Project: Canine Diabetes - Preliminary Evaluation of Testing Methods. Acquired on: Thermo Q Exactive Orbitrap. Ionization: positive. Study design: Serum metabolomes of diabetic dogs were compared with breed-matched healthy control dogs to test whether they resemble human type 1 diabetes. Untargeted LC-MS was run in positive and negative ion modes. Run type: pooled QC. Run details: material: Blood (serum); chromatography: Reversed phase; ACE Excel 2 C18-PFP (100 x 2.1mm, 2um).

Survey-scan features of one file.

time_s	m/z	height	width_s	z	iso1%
215	144.577	2.4e6	5	-	-
216	293.126	6.4e6	4	1	12
216	207.053	2.2e6	6	-	-
216	105.091	4.7e7	5	1	6
216	87.080	3.0e7	5	1	6
216	133.070	7.3e6	5	1	1
216	205.015	4.4e6	7	1	7
216	176.106	4.3e6	4	2	17
216	209.174	2.7e6	4	1	11
216	189.043	7.3e6	6	-	-
216	127.073	4.2e6	6	-	-
216	124.064	3.1e6	5	-	-
217	101.541	3.1e6	8	-	-
217	113.049	2.8e6	9	-	-
222	214.107	2.8e6	5	1	11
228	159.969	3.2e6	136	-	-
242	101.060	2.0e6	6	1	7
271	204.123	4.0e7	8	1	10
273	88.023	2.9e6	133	1	1
291	153.066	5.5e6	8	1	8
292	102.970	2.9e6	120	1	2
292	143.997	2.5e6	161	-	-
296	100.076	2.2e6	15	1	6
314	175.047	2.0e6	13	-	-
353	198.209	2.8e7	5	2	28
353	132.475	1.5e7	4	3	27
353	229.154	3.9e6	3	1	12
353	395.410	2.2e6	5	1	26
357	182.985	3.0e6	76	-	-
358	174.123	2.6e6	4	1	7
365	157.083	2.8e6	3	1	7
370	167.056	2.2e6	3	1	7
372	99.531	7.4e6	128	1	1
373	125.986	4.4e6	259	-	-
373	131.049	2.3e6	3	1	9
374	120.081	7.4e7	3	1	9
374	172.106	3.1e7	3	1	3
374	83.060	6.9e6	6	1	6
374	126.101	3.2e6	3	-	-
374	166.086	5.4e8	3	1	10
374	188.068	4.3e6	3	1	9
374	103.054	2.0e6	3	1	9
374	149.059	3.4e6	3	1	8
379	176.074	3.2e6	3	1	7
386	157.083	4.8e6	4	1	6
388	209.092	1.0e7	2	1	11
389	176.074	2.8e6	2	1	8
396	81.520	4.3e6	32	-	-
397	220.117	1.9e6	2	1	10
398	217.104	5.2e6	2	1	9
398	195.122	4.3e6	2	1	9
401	218.138	1.4e7	2	1	11
409	135.101	2.3e6	2	1	6
410	159.065	5.8e6	2	1	8
410	140.036	4.5e6	2	1	1
410	141.054	3.7e6	2	1	8
410	176.091	3.2e6	2	1	7
410	181.047	2.4e6	2	1	8
410	177.102	3.0e6	2	1	11
410	160.075	2.6e6	2	1	12
413	81.520	5.1e6	16	-	-
414	81.520	5.5e6	2	-	-
415	185.080	2.2e6	2	1	10
417	185.128	7.0e6	2	1	10
417	207.110	3.1e6	2	1	9
419	140.068	2.6e6	4	1	6
419	171.553	5.3e6	2	2	13
419	181.072	3.3e7	2	1	7
421	81.520	5.4e6	3	-	-
422	134.036	2.0e6	2	-	-
422	81.520	5.7e6	3	-	-
423	152.070	6.6e6	2	1	9
424	114.091	9.6e6	3	1	7
425	193.094	2.1e6	2	1	8
425	81.520	5.8e6	2	-	-
426	81.520	6.1e6	1	-	-
428	185.080	3.0e6	2	1	9
429	81.520	6.2e6	3	-	-
430	81.520	6.1e6	2	-	-
432	81.520	6.3e6	1	-	-
433	81.520	6.2e6	2	-	-
434	81.520	6.5e6	1	-	-
434	98.512	4.5e6	192	-	-
436	81.520	6.4e6	2	-	-
437	90.526	2.1e7	214	-	-
437	81.520	6.6e6	1	-	-
437	166.086	1.9e6	2	1	10
438	81.520	6.6e6	3	-	-
440	150.127	2.4e6	4	1	10
441	81.520	6.3e6	2	-	-
441	232.154	5.8e6	2	1	11
442	181.072	5.5e7	2	1	7
442	140.068	2.4e6	3	1	6
444	81.520	6.7e6	2	-	-
445	172.133	7.5e6	2	1	10
445	81.520	7.1e6	10	-	-
446	232.154	4.3e6	2	1	12
446	199.096	2.1e6	2	1	11
448	173.080	8.1e6	2	1	9
448	156.049	2.3e6	2	2	14
448	213.073	2.1e6	2	1	9
450	187.096	1.3e7	2	1	10
450	205.107	9.1e6	2	1	10
450	169.086	6.1e6	2	1	10
450	227.088	6.0e6	1	1	9
450	163.057	4.4e6	2	2	13
450	142.544	3.4e6	2	1	1
450	151.075	3.0e6	2	1	9
451	197.128	2.6e6	2	1	9
451	344.227	2.9e6	2	1	15
453	202.107	1.6e7	2	1	10
453	207.062	1.1e7	2	1	10
453	230.138	9.2e6	3	1	12
453	185.080	5.6e6	2	1	9
453	223.036	2.0e6	3	1	11
454	171.099	2.3e6	9	-	-
455	173.080	4.7e6	2	1	9
458	208.115	9.8e7	2	1	17
458	191.089	2.2e7	2	1	12
458	83.060	1.4e7	3	-	-
458	205.097	4.9e8	2	1	12
458	188.070	1.2e8	2	1	12
458	167.012	6.0e6	175	-	-
458	409.186	3.2e6	2	1	27
458	159.091	3.1e6	2	1	11
458	130.064	2.5e6	2	1	8
458	146.060	2.0e6	2	1	15
458	227.078	7.1e6	2	1	11
458	118.086	3.6e6	2	-	-
458	389.169	4.7e6	2	1	22
458	111.039	9.7e6	4	-	-
459	185.081	4.3e6	2	1	10
459	207.062	9.2e6	2	1	11
459	202.107	6.3e6	2	1	9
459	230.138	4.2e6	2	1	12
460	81.520	7.4e6	6	-	-
461	190.107	1.3e7	2	1	9
461	137.059	7.0e6	2	1	9
461	218.138	2.3e6	2	1	11
461	173.080	1.5e7	2	1	9
461	195.062	1.3e7	2	1	9
461	155.070	1.1e7	2	1	8
461	147.044	9.6e6	2	1	1
462	388.253	2.6e6	2	1	19
465	81.520	8.9e6	13	-	-
471	432.280	1.9e6	2	1	23
471	141.044	3.9e6	2	1	1
473	198.106	2.1e7	2	1	8
473	195.087	9.5e7	2	1	8
473	178.560	4.8e6	2	2	16
473	317.206	2.3e6	2	1	18
473	83.060	8.7e6	3	1	6
474	253.104	3.4e6	1	1	11
474	140.068	2.4e6	6	1	5
474	213.112	6.4e6	2	1	12
474	231.122	2.2e6	2	1	12
476	180.065	2.0e7	2	1	10
476	105.033	5.9e6	2	1	8
476	150.536	3.0e6	2	2	13
477	265.117	1.1e7	2	1	14
477	193.062	1.9e6	2	2	19
478	247.143	1.4e7	2	1	15
478	160.133	5.1e6	2	1	9
478	187.096	1.2e7	2	1	9
478	269.125	5.0e6	2	1	15
478	227.088	4.3e6	1	1	10
478	205.107	3.2e6	2	1	10
479	163.057	3.9e6	2	2	14
482	81.520	9.1e6	7	-	-
484	140.068	2.0e6	3	1	5
485	163.057	2.2e6	2	2	13
485	205.107	1.9e6	2	1	11
485	187.096	4.2e7	2	1	10
485	151.075	9.0e6	2	1	10
486	209.078	2.8e7	2	1	10
486	169.086	1.8e7	2	1	10
486	204.123	1.2e7	2	1	10
486	154.052	1.0e7	2	2	15
486	83.060	9.9e6	3	1	5
486	232.154	6.3e6	2	1	11
486	123.080	5.1e6	2	1	8
486	220.115	9.2e6	2	1	17
486	217.097	4.1e7	2	1	13
486	144.080	3.1e6	2	1	11
486	81.520	7.1e6	1	-	-
487	246.169	4.0e6	2	1	11
493	185.080	3.1e6	2	1	10
493	202.107	2.2e6	4	1	10
496	199.096	5.3e6	2	1	11
496	221.078	1.3e7	3	1	11
496	216.122	5.0e6	2	1	11
496	244.154	4.5e6	3	1	14
498	173.117	3.7e6	2	1	10
500	81.520	9.4e6	16	-	-
502	193.083	3.3e6	2	1	10
502	188.128	2.5e6	2	1	10
502	171.101	2.4e6	2	1	9
505	187.096	1.2e8	2	1	10
505	204.123	6.0e7	2	1	10
505	209.078	5.5e7	2	1	10
505	169.085	4.0e7	2	1	10
505	154.052	2.5e7	2	2	15
505	123.080	1.5e7	2	1	8
505	83.060	1.4e7	3	1	6
505	151.075	1.4e7	2	1	10
505	141.091	1.3e7	2	1	9
505	206.069	9.5e6	2	2	21
505	299.114	3.8e6	2	2	31
505	226.583	2.1e6	2	2	22
505	105.070	1.9e6	2	1	8
505	232.154	5.7e6	3	1	12
505	174.565	3.5e6	2	2	17
505	163.057	2.4e6	2	2	16
505	142.544	2.3e6	2	-	-
505	81.520	6.8e6	1	-	-
507	109.101	4.1e6	2	1	9
507	127.111	2.1e6	2	1	8
507	202.143	2.3e6	2	1	11
510	143.106	4.5e6	2	1	8
510	125.096	2.7e6	2	1	9
511	134.045	1.8e7	2	1	4
511	149.521	6.4e6	2	1	1
511	178.034	3.6e6	2	1	7
511	241.104	8.8e6	2	1	11
511	201.112	1.1e7	2	1	11
511	219.122	4.3e6	2	1	11
511	170.065	3.0e6	2	2	16
513	148.052	1.3e7	2	1	1
513	168.565	2.4e6	2	2	16
514	157.086	6.6e6	2	1	8
514	175.096	4.0e6	2	1	9
514	140.068	2.1e6	4	1	6
516	235.093	3.5e6	2	1	13
517	201.112	5.5e6	2	1	11
517	219.122	2.0e6	2	1	10
517	170.065	2.2e6	2	2	16
520	171.101	4.0e6	2	1	10
520	212.118	2.5e6	2	1	14
520	188.128	2.0e6	2	1	11
521	167.083	2.0e7	2	1	6
521	111.020	2.8e6	47	-	-
523	246.169	2.0e6	2	1	12
523	223.093	2.7e6	2	1	13
525	149.551	3.1e6	3	1	2
525	201.112	2.9e7	2	1	11
525	219.122	2.6e7	2	1	11
525	83.060	1.0e7	3	-	-
525	105.091	8.7e6	2	1	6
525	115.039	7.1e6	2	1	5
525	158.557	3.9e6	2	2	15
525	133.049	2.7e6	2	1	6
525	87.080	2.2e6	2	1	5
525	170.065	1.8e7	2	2	16
525	241.104	1.6e7	2	1	11
525	238.095	6.8e6	2	2	23
526	163.132	1.4e7	3	1	9
527	185.114	7.6e6	3	1	9
530	239.091	3.5e6	2	1	13
530	256.014	2.1e6	2	1	10
535	256.109	2.0e6	2	1	14
536	110.020	9.9e6	133	-	-
537	81.520	1.0e7	46	-	-
537	122.547	6.6e6	47	1	1
538	102.034	5.9e7	47	-	-
540	235.093	3.7e6	2	1	13
540	273.169	5.2e6	2	1	14
540	185.580	4.8e6	2	2	19
540	187.096	7.9e6	2	1	10
540	169.085	3.3e6	2	1	10
540	313.161	2.5e6	2	1	16
541	157.122	2.6e6	2	1	9
543	102.535	5.0e6	93	-	-
545	157.122	2.3e6	2	1	11
546	215.127	5.7e6	2	1	11
546	233.138	2.8e6	2	1	12
546	177.072	2.2e6	2	2	19
546	255.120	2.0e6	2	1	12
547	223.093	5.2e6	2	1	11
547	218.138	2.7e6	2	1	10
547	201.112	1.4e7	2	1	11
547	161.059	3.6e6	2	2	17
550	111.039	9.5e6	4	1	0
551	233.138	6.2e7	2	1	12
551	215.127	4.4e7	2	1	12
551	177.072	1.8e7	2	2	17
551	250.164	7.8e6	2	1	12
551	252.111	6.8e6	2	2	23
551	129.054	5.7e6	2	1	8
551	165.565	4.4e6	2	2	13
551	147.065	3.6e6	2	-	-
551	111.044	2.8e6	2	1	8
551	255.119	3.9e7	3	1	12
551	156.559	4.3e6	2	-	-
552	230.098	3.7e6	1	2	22
552	157.122	2.6e6	2	1	10
552	216.159	2.7e6	2	1	12
552	208.587	2.3e6	3	2	15
553	228.598	5.4e6	3	2	21
553	140.068	4.2e6	4	-	-
553	238.141	2.9e6	2	1	11
553	164.065	2.4e6	3	2	13
553	83.060	1.6e7	5	1	5
553	284.057	2.2e6	3	1	14
553	603.268	5.6e6	2	1	30
553	421.180	5.2e6	2	1	21
553	415.162	4.8e6	2	1	20
553	233.075	4.2e6	2	1	11
553	153.091	2.4e6	2	1	11
553	171.101	8.5e7	2	1	10
553	189.112	5.8e7	2	1	10
553	125.096	1.4e7	2	1	8
553	143.106	3.6e6	2	1	9
554	208.085	1.1e7	3	-	-
554	155.059	2.3e7	4	2	14
554	175.573	5.1e6	4	2	16
555	157.122	6.4e6	2	1	10
555	139.111	3.1e6	2	1	9
557	147.062	3.2e6	2	1	1
557	173.117	3.0e6	2	1	10
557	109.101	2.4e6	2	1	9
557	155.106	1.9e6	2	1	11
559	90.526	1.7e7	88	-	-
560	139.075	2.1e6	2	1	9
560	215.127	5.9e6	2	1	13
560	191.127	3.3e6	3	1	10
560	237.109	2.0e6	2	1	12
561	213.109	3.5e6	3	1	9
562	98.512	3.9e6	88	-	-
563	167.012	5.3e6	88	-	-
563	125.986	2.1e6	45	-	-
564	155.106	2.3e6	2	1	10
565	147.062	2.3e6	2	-	-
565	81.520	1.1e7	88	-	-
572	157.122	1.5e7	2	1	10
572	139.111	7.2e6	2	1	10
572	159.578	2.7e6	2	2	16
580	286.200	6.8e6	2	1	17
580	143.070	4.6e6	2	1	8
580	247.153	8.2e7	3	1	13
580	269.135	4.2e7	3	1	14
580	83.060	1.7e7	4	1	5
580	184.080	1.7e7	3	2	18
580	264.180	1.2e7	2	1	13
580	266.127	6.2e6	3	2	29
580	172.572	4.3e6	3	2	17
580	99.531	3.9e6	92	-	-
581	229.143	5.4e7	3	1	13
581	163.567	4.8e6	4	-	-
586	163.567	3.3e6	2	2	17
586	229.143	3.5e7	2	1	13
586	247.153	2.3e7	2	1	14
586	269.135	2.1e7	2	1	13
586	184.080	1.1e7	2	2	17
586	171.101	2.3e6	2	1	10
586	172.572	2.3e6	2	2	15
586	266.127	2.1e6	2	2	26
589	215.127	2.0e7	2	1	13
589	168.067	4.4e6	2	2	17
589	197.117	3.6e6	2	1	12
589	232.154	2.7e6	2	1	12
589	237.109	7.9e6	2	1	12
591	162.067	1.0e7	2	2	15
591	203.127	6.2e6	2	1	11
591	185.117	6.1e6	2	1	11
591	182.580	2.4e6	2	2	18
591	249.109	2.0e6	2	1	12
591	176.070	6.7e6	2	1	10
592	295.151	3.5e6	2	1	16
597	145.562	3.3e6	2	1	1
597	152.107	2.1e6	2	1	11
600	182.081	1.1e8	2	1	10
600	83.060	1.4e7	3	1	5
600	173.539	1.4e7	3	2	16
600	226.070	1.1e7	2	1	11
600	165.054	8.4e6	2	1	9
600	136.075	6.5e6	2	1	9
600	180.065	3.9e6	2	1	10
600	245.044	2.0e6	2	2	26
600	162.031	1.9e6	2	2	14
600	153.026	3.6e6	3	2	13
600	155.106	2.3e6	2	1	10
609	102.034	6.5e7	88	-	-
609	102.535	5.6e6	88	-	-
611	140.068	2.0e6	7	1	6
611	261.169	1.7e7	2	1	14
611	283.151	7.3e6	2	1	15
611	243.158	6.5e6	2	1	15
611	191.088	5.2e6	2	2	20
611	170.575	2.2e6	2	2	16
619	293.135	2.0e6	2	1	15
623	288.216	2.7e6	2	1	16
626	217.143	1.0e7	2	1	12
626	169.075	8.9e6	2	2	17
626	199.132	7.6e6	2	1	12
626	189.588	2.3e6	2	2	18
628	229.143	6.8e6	2	1	14
628	251.125	2.2e6	3	1	14
632	244.190	3.7e6	2	1	15
633	190.086	3.4e6	2	1	12
637	203.127	5.2e6	2	1	11
